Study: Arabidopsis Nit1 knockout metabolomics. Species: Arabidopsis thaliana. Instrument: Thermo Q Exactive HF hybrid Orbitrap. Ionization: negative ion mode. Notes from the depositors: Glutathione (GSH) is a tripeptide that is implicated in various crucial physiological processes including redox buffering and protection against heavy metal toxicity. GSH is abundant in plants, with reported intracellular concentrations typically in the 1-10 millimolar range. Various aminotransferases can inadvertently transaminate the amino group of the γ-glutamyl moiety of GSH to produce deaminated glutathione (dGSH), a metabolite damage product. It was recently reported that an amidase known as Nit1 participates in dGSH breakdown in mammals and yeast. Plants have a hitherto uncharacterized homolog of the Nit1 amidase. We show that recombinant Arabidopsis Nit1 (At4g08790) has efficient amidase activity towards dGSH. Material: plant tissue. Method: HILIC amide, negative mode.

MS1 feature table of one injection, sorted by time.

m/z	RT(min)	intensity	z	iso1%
164.038	8.43	7.2e5	-	-
91.002	8.45	2.0e6	-	-
579.179	8.45	7.3e5	-	-
252.084	8.45	5.4e5	-	-
403.110	8.45	3.9e5	-	-
203.103	8.45	1.5e6	-	-
300.057	8.45	1.1e6	-	-
247.094	8.45	7.8e5	-	-
292.068	8.45	6.9e5	-	-
190.071	8.45	6.5e5	-	-
234.025	8.45	6.0e5	-	-
118.997	8.45	3.6e5	-	-
319.091	8.45	3.3e5	-	-
487.179	8.46	3.0e6	1	15
459.184	8.46	2.0e6	1	15
135.017	8.46	1.9e6	-	-
133.041	8.46	1.5e6	-	-
193.035	8.46	1.1e6	-	-
133.007	8.46	1.1e6	-	-
457.168	8.46	1.1e6	-	-
164.071	8.46	9.4e5	-	-
587.160	8.46	8.5e5	-	-
204.051	8.46	8.5e5	-	-
75.007	8.46	6.8e5	-	-
133.005	8.46	6.5e5	-	-
88.987	8.46	5.6e5	-	-
229.083	8.46	5.0e5	-	-
208.057	8.46	4.8e5	-	-
335.062	8.46	4.6e5	-	-
281.088	8.46	3.9e5	-	-
133.022	8.46	3.8e5	-	-
419.131	8.46	3.4e5	-	-
264.109	8.46	3.3e5	-	-
109.039	8.47	2.3e6	-	-
132.984	8.47	9.9e5	-	-
132.986	8.47	1.1e6	-	-
144.581	8.48	1.9e6	-	-
147.218	8.48	9.4e5	-	-
142.951	8.48	9.3e5	-	-
61.261	8.48	3.6e5	-	-
109.040	8.49	4.0e6	-	-
101.071	8.49	2.8e6	-	-
145.542	8.49	2.0e6	-	-
242.080	8.49	1.1e6	-	-
61.260	8.49	7.0e5	-	-
513.147	8.49	5.9e5	-	-
194.049	8.49	5.3e5	-	-
154.998	8.49	5.0e5	-	-
149.086	8.49	4.9e5	-	-
302.101	8.49	3.9e6	1	13
125.035	8.49	2.0e6	-	-
71.012	8.49	1.7e6	-	-
84.044	8.49	1.3e6	-	-
142.949	8.49	1.1e6	-	-
147.220	8.49	9.1e5	-	-
195.045	8.49	3.7e5	-	-
74.023	8.50	3.7e6	-	-
381.079	8.50	2.6e6	-	-
98.024	8.50	2.6e6	-	-
144.583	8.50	1.2e6	-	-
133.040	8.50	1.0e6	-	-
342.000	8.50	6.9e5	-	-
329.087	8.50	6.6e5	-	-
213.049	8.50	6.1e5	-	-
158.045	8.50	5.3e5	-	-
436.086	8.50	3.3e5	-	-
84.271	8.50	6.5e5	-	-
190.035	8.51	4.2e6	-	-
84.269	8.51	1.3e6	-	-
187.072	8.52	3.4e6	-	-
366.090	8.52	2.3e6	-	-
232.979	8.52	2.0e6	-	-
432.150	8.52	7.1e5	-	-
231.062	8.52	5.4e5	-	-
421.098	8.52	5.4e5	-	-
356.084	8.52	3.3e5	-	-
187.941	8.53	1.0e6	-	-
232.931	8.53	4.0e5	-	-
115.014	8.54	4.3e6	1	6
158.020	8.54	2.2e6	-	-
176.044	8.54	1.7e6	-	-
227.023	8.54	4.1e5	-	-
489.169	8.54	3.3e5	-	-
61.987	8.55	3.7e6	-	-
341.095	8.55	2.6e6	1	12
291.070	8.55	1.1e6	-	-
87.775	8.55	8.4e5	-	-
367.074	8.55	6.8e5	-	-
355.111	8.55	4.7e5	-	-
87.777	8.55	4.2e5	-	-
105.037	8.55	3.8e6	-	-
238.043	8.55	1.1e6	-	-
248.078	8.55	3.2e5	-	-
373.084	8.56	2.0e6	-	-
385.122	8.56	9.6e5	-	-
233.030	8.56	7.8e5	-	-
145.013	8.56	7.5e5	-	-
276.036	8.56	6.3e5	-	-
371.106	8.56	5.6e5	-	-
291.036	8.56	5.4e5	-	-
